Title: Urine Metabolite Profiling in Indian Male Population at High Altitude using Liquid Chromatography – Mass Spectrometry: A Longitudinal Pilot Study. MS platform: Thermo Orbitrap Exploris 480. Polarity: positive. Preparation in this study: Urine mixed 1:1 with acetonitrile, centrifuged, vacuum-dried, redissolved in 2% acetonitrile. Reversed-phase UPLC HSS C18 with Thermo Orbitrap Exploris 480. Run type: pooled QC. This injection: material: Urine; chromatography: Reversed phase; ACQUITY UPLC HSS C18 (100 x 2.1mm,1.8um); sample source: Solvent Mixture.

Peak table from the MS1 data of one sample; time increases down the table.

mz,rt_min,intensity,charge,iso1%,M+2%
297.145,6.85,1.8e7,-,-,-
265.144,6.85,1.7e7,-,-,-
330.174,6.85,1.5e7,1,19,-
247.133,6.85,1.2e7,-,-,-
163.076,6.85,8.7e6,-,-,-
460.219,6.85,7.8e6,1,30,-
463.158,6.85,7.5e6,-,-,-
175.076,6.85,3.4e6,-,-,-
358.169,6.85,2.7e6,-,-,-
372.148,6.85,2.7e6,-,-,-
176.071,6.86,8.2e6,-,-,-
320.186,6.86,6.2e6,-,-,-
346.223,6.86,4.4e6,-,-,-
487.238,6.86,4.1e6,-,-,-
342.192,6.86,3.4e6,-,-,-
275.186,6.86,3.3e6,-,-,-
422.185,6.86,2.6e6,-,-,-
456.187,6.86,2.0e6,-,-,-
452.192,6.88,1.5e7,1,30,-
228.196,6.88,1.5e7,-,-,-
450.177,6.88,1.4e7,1,23,-
209.118,6.88,1.1e7,-,-,-
191.107,6.88,1.0e7,-,-,-
532.222,6.88,6.5e6,-,-,-
488.250,6.88,6.2e6,-,-,-
208.097,6.88,6.2e6,-,-,-
320.150,6.88,6.0e6,-,-,-
133.065,6.88,5.5e6,-,-,-
416.265,6.88,4.9e6,-,-,-
262.165,6.88,4.7e6,-,-,-
245.118,6.88,3.8e6,-,-,-
595.251,6.88,3.6e6,-,-,-
402.213,6.88,3.3e6,-,-,-
284.150,6.88,2.7e6,-,-,-
304.158,6.88,2.7e6,-,-,-
269.139,6.88,2.7e6,-,-,-
410.203,6.88,2.6e6,-,-,-
340.176,6.88,2.4e6,-,-,-
464.250,6.89,1.2e7,1,25,-
195.138,6.89,1.2e7,-,-,-
406.208,6.89,1.1e7,1,20,-
535.193,6.89,9.3e6,-,-,-
299.128,6.89,9.0e6,-,-,-
253.180,6.89,7.1e6,-,-,-
427.197,6.89,6.0e6,-,-,-
478.229,6.89,5.9e6,-,-,-
502.229,6.89,5.1e6,-,-,-
257.175,6.89,4.9e6,-,-,-
469.205,6.89,4.0e6,-,-,-
353.233,6.89,3.8e6,-,-,-
431.228,6.89,3.6e6,-,-,-
466.265,6.89,3.6e6,-,-,-
273.206,6.89,3.5e6,-,-,-
415.233,6.89,3.4e6,-,-,-
475.265,6.89,3.3e6,-,-,-
261.124,6.89,3.3e6,-,-,-
175.112,6.89,3.1e6,-,-,-
203.180,6.89,3.1e6,-,-,-
313.165,6.89,2.8e6,-,-,-
145.101,6.89,2.7e6,-,-,-
402.177,6.89,2.5e6,-,-,-
271.191,6.89,2.4e6,-,-,-
385.150,6.89,2.2e6,-,-,-
509.275,6.89,2.2e6,-,-,-
299.186,6.89,2.1e6,-,-,-
179.107,6.89,2.0e6,-,-,-
356.207,6.89,2.0e6,-,-,-
459.223,6.89,1.9e6,-,-,-
149.133,6.89,1.9e6,-,-,-
283.166,6.91,1.6e7,1,11,-
195.102,6.91,1.5e7,-,-,-
380.192,6.91,1.4e7,-,-,-
595.350,6.91,1.3e7,-,-,-
211.133,6.91,1.0e7,-,-,-
303.163,6.91,6.9e6,-,-,-
591.318,6.91,6.9e6,1,40,-
193.123,6.91,6.8e6,-,-,-
481.244,6.91,6.7e6,-,-,-
221.190,6.91,4.6e6,-,-,-
387.166,6.91,4.3e6,-,-,-
386.164,6.91,4.2e6,-,-,-
361.187,6.91,4.1e6,-,-,-
494.260,6.91,3.6e6,-,-,-
506.203,6.91,3.6e6,-,-,-
357.192,6.91,3.4e6,-,-,-
450.270,6.91,3.3e6,-,-,-
278.143,6.91,3.3e6,-,-,-
433.244,6.91,3.1e6,-,-,-
394.208,6.91,2.9e6,-,-,-
147.117,6.91,2.8e6,-,-,-
551.261,6.91,2.7e6,-,-,-
283.191,6.91,2.7e6,-,-,-
343.176,6.91,2.6e6,-,-,-
329.196,6.91,2.4e6,-,-,-
354.192,6.91,2.2e6,-,-,-
256.155,6.91,2.2e6,-,-,-
109.101,6.91,2.1e6,-,-,-
396.239,6.91,2.0e6,-,-,-
358.150,6.93,1.7e7,-,-,-
356.244,6.93,1.7e7,1,25,-
507.281,6.93,1.5e7,-,-,-
478.265,6.93,1.4e7,1,28,-
165.091,6.93,1.1e7,-,-,-
462.234,6.93,9.8e6,1,25,-
448.219,6.93,9.3e6,-,-,-
262.063,6.93,8.0e6,-,-,-
489.270,6.93,7.9e6,-,-,-
226.144,6.93,7.4e6,-,-,-
290.143,6.93,6.7e6,-,-,-
312.181,6.93,5.1e6,-,-,-
359.207,6.93,4.4e6,-,-,-
341.196,6.93,4.3e6,-,-,-
525.270,6.93,3.6e6,-,-,-
454.208,6.93,3.5e6,-,-,-
479.250,6.93,3.0e6,-,-,-
365.233,6.93,2.6e6,-,-,-
370.133,6.93,2.6e6,-,-,-
384.239,6.93,2.6e6,-,-,-
454.229,6.93,2.4e6,-,-,-
272.186,6.93,2.2e6,-,-,-
337.238,6.93,2.1e6,-,-,-
515.224,6.94,1.3e7,-,-,-
448.255,6.94,1.1e7,1,19,-
422.203,6.94,9.1e6,-,-,-
267.123,6.94,8.5e6,-,-,-
496.276,6.94,8.1e6,1,30,-
415.197,6.94,7.8e6,-,-,-
324.181,6.94,7.7e6,-,-,-
276.163,6.94,7.5e6,-,-,-
219.138,6.94,6.6e6,-,-,-
378.177,6.94,6.3e6,-,-,-
413.218,6.94,5.2e6,1,22,-
286.165,6.94,4.5e6,-,-,-
550.323,6.94,4.4e6,-,-,-
289.165,6.94,4.2e6,-,-,-
268.155,6.94,4.1e6,-,-,-
205.123,6.94,4.0e6,-,-,-
430.244,6.94,3.8e6,-,-,-
281.175,6.94,3.5e6,-,-,-
295.202,6.94,3.4e6,-,-,-
345.191,6.94,2.8e6,-,-,-
449.239,6.94,2.6e6,-,-,-
446.203,6.94,2.2e6,-,-,-
327.217,6.94,2.0e6,-,-,-
446.239,6.96,1.1e7,-,-,-
433.208,6.96,9.3e6,1,22,-
493.240,6.96,7.3e6,-,-,-
311.056,6.96,6.9e6,-,-,-
167.107,6.96,5.3e6,-,-,-
430.208,6.96,3.1e6,-,-,-
346.259,6.96,2.8e6,-,-,-
455.190,6.96,2.7e6,-,-,-
273.181,6.96,2.5e6,-,-,-
372.202,6.96,2.4e6,-,-,-
429.213,6.98,1.2e7,1,22,-
249.113,6.98,9.8e6,-,-,-
463.193,6.98,9.1e6,-,-,-
309.184,6.98,8.5e6,-,-,-
423.166,6.98,5.4e6,-,-,-
451.195,6.98,5.0e6,-,-,-
522.292,6.98,4.5e6,-,-,-
201.128,6.98,4.4e6,-,-,-
544.185,6.98,3.8e6,-,-,-
367.223,6.98,3.3e6,-,-,-
251.128,6.99,1.7e7,1,18,-
602.300,6.99,1.2e7,-,-,-
147.081,6.99,4.7e6,-,-,-
204.087,6.99,3.8e6,-,-,-
546.292,6.99,2.2e6,-,-,-
171.149,6.99,2.1e6,-,-,-
226.372,7.01,9.2e6,-,-,-
381.191,7.01,4.5e6,-,-,-
229.126,7.01,2.5e6,-,-,-
560.307,7.02,1.5e7,1,38,-
241.180,7.02,1.4e7,-,-,-
585.302,7.02,9.6e6,-,-,-
245.092,7.02,9.1e6,-,-,-
603.314,7.02,7.0e6,1,27,-
205.159,7.02,6.5e6,-,-,-
333.207,7.02,4.3e6,-,-,-
310.228,7.02,3.7e6,-,-,-
360.185,7.02,2.8e6,-,-,-
163.148,7.02,2.5e6,-,-,-
197.154,7.02,2.2e6,-,-,-
288.181,7.02,2.2e6,-,-,-
478.302,7.02,2.1e6,-,-,-
490.265,7.04,1.5e7,1,31,-
457.205,7.04,1.1e7,-,-,-
460.218,7.04,8.8e6,-,-,-
456.187,7.04,8.7e6,-,-,-
246.153,7.04,7.5e6,-,-,-
149.023,7.04,7.0e6,-,-,-
428.192,7.04,5.9e6,-,-,-
125.096,7.04,5.4e6,-,-,-
480.281,7.04,4.8e6,-,-,-
499.193,7.04,4.5e6,-,-,-
359.171,7.04,4.1e6,-,-,-
548.282,7.04,4.0e6,-,-,-
374.218,7.04,3.5e6,-,-,-
441.224,7.04,3.4e6,-,-,-
